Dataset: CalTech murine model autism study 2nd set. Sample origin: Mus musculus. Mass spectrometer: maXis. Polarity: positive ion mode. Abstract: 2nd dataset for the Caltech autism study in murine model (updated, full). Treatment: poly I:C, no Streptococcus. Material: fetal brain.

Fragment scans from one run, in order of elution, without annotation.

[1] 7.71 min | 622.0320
strong (>30%): 622.0283
medium (5-30%): 180.9858 224.9624 475.9928 540.0062 619.3676
weak (<5%): 99.0745 106.9703 108.0877 149.0123 163.0585 265.9547 269.9497 274.9439 306.0954 577.1396 604.4234 619.4766

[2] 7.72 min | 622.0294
strong (>30%): 622.0283
medium (5-30%): 183.0276 225.0549 226.0968 267.9326 270.2656 303.0941 413.9772 415.9727 470.2897 475.9873 477.9807 540.0145 558.0024 592.4275 619.3127 619.3641 619.4262

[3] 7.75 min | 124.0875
strong (>30%): 124.0880
medium (5-30%): 116.9708

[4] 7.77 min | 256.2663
strong (>30%): 256.2634
medium (5-30%): 83.0824 116.9729 125.1355 184.1161 206.0069 225.1416 233.9011 234.9396 239.1705 246.9149
weak (<5%): 84.0802

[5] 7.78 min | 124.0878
strong (>30%): 123.0561
medium (5-30%): 123.9652 124.0397 124.0617 124.0865

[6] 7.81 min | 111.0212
strong (>30%): 97.0112
medium (5-30%): 88.0050 96.9609 98.0105 100.0108 100.0334 107.0157 109.0188

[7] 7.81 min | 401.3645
strong (>30%): 109.1003 339.2199 357.2370 365.3342 383.3512
medium (5-30%): 86.0929 163.0182 260.0467 261.0836 314.2104 329.1968 331.2046 340.2284 343.2041 378.7570 387.7669 399.2600 399.3329

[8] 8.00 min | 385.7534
strong (>30%): 311.1868 313.2097 329.2032 330.2012 331.2143 338.3421 385.7546
medium (5-30%): 118.9679 121.0996 125.0050 163.0262 181.0289 217.1893 253.1508 293.1872 303.0980 340.2327 383.2771

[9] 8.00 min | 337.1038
strong (>30%): 337.1040
medium (5-30%): 109.0240 205.0784 221.1964 256.1080 263.0359 269.0071 288.8531 319.2797

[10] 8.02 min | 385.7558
strong (>30%): 163.0149 311.1881 313.2086 329.2003 331.2176 339.2151 385.7515
medium (5-30%): 118.0924 164.0160 180.9683 181.0284 285.1829 303.1858 321.2200 321.3228 338.3400 354.2328 383.2675

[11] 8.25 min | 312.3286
strong (>30%): 312.3239
medium (5-30%): 121.0482 149.0620 183.0166 217.9487 225.0397 239.2418 271.2817 272.2998 279.1734 310.3114
weak (<5%): 167.1438

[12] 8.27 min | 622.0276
strong (>30%): 622.0262
medium (5-30%): 87.0467 97.0655 210.9279 248.2510 287.9431 290.0070 311.9254 331.0192 331.9611 351.9610 361.2126 425.0120 456.9854 475.9909 477.9958 540.0173 558.0165

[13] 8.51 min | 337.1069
strong (>30%): 337.1053
medium (5-30%): 111.0784 135.0042 136.1195 163.9951 202.9862 269.0700 275.1321 289.2505 335.2161

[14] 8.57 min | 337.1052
strong (>30%): 337.1040
medium (5-30%): 165.0962 177.0914 219.8641 225.0932 271.1149 299.2873 319.3658 335.2246
weak (<5%): 179.1407 298.3185

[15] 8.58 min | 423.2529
strong (>30%): 377.2181 395.2277 400.2415
medium (5-30%): 150.9867 170.9964 173.0139 199.0221 207.0370 232.1470 243.1851 359.2095 378.2301 379.2166 382.2130 396.2400 399.2568 400.2105 402.2390

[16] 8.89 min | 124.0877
strong (>30%): 124.0862
medium (5-30%): 115.9692

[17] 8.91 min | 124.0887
strong (>30%): 124.0901
medium (5-30%): 78.0339 80.0485 83.0607 115.9625 120.9849
weak (<5%): 98.0220

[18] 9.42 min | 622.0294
strong (>30%): 622.0298
medium (5-30%): 117.0886 228.2416 330.0626 331.9581 351.9661 494.0281 533.5241 540.0049 619.2543 619.3729 620.3560
weak (<5%): 187.1465 354.9372 425.0015 480.4171 508.5104 574.3625

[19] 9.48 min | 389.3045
strong (>30%): 389.3051
medium (5-30%): 162.9888 184.9364 239.2453 347.8155 373.3531 387.1952 387.2737
weak (<5%): 119.0853 236.9806 287.1575 301.1155 318.7950 364.2654 372.2365 376.2106 383.1705 387.0834

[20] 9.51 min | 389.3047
strong (>30%): 389.3015
medium (5-30%): 387.2168
weak (<5%): 80.9482 134.1064 172.9537 195.7768 203.0399 291.0396 322.1440 367.1584 371.1631 384.1758 385.7542

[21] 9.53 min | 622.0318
strong (>30%): 622.0283
medium (5-30%): 311.9472 415.9714 476.0118 540.0124 558.0068 619.3749
weak (<5%): 144.1174 245.9377 265.9434 267.9387 289.9348 329.9551 331.9397 352.0206 477.9901 573.3704 619.3130

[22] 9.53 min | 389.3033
strong (>30%): 389.3041
medium (5-30%): 98.9892 105.0692 179.1091 248.9589 283.1535 293.1667 387.1791 387.2343 387.2646
weak (<5%): 146.0289 275.0889

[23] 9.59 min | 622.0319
strong (>30%): 622.0283
medium (5-30%): 206.9626 245.9356 246.9235 352.9485 618.4139 619.3669 619.4152
weak (<5%): 99.1181 102.0994 182.9713 184.0737 198.0836 204.0414 311.9528 460.4005 477.9856 558.0283

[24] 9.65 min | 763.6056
strong (>30%): 184.0755
medium (5-30%): 185.0786 760.5862 761.5918 763.6070
weak (<5%): 125.0004 759.5734

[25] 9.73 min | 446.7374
strong (>30%): 88.0391 110.1027 117.0670 124.1183 124.9975 136.1255 159.0581 159.1171 160.9806 213.9427 219.9555 241.9688 269.2338 278.8653 295.9394 400.2772 412.2056 445.2000

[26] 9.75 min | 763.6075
strong (>30%): 184.0752
medium (5-30%): 185.0789 621.4895 760.5860 761.5880 763.6017
weak (<5%): 125.0015 577.5189 622.4927 759.5741

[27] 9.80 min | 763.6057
strong (>30%): 184.0748
medium (5-30%): 185.0772 621.4892 622.4946 760.5842 761.5916 763.6030
weak (<5%): 125.0009 623.4952 759.5747

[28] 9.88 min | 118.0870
strong (>30%): 118.0875
weak (<5%): 76.9337

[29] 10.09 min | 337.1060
strong (>30%): 337.1064
medium (5-30%): 122.0705 126.1352 148.0626 153.1301 198.8811 205.8893 217.1936 253.0852 304.2993 314.0517
weak (<5%): 195.1094 331.1645

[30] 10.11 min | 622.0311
strong (>30%): 622.0288
medium (5-30%): 175.1446 247.9339 540.0078 558.0205 619.3635 619.3961
weak (<5%): 91.0569 190.9031 206.1448 237.1786 266.9349 269.9399 457.9882 477.9836 537.1617 538.7791 618.4196
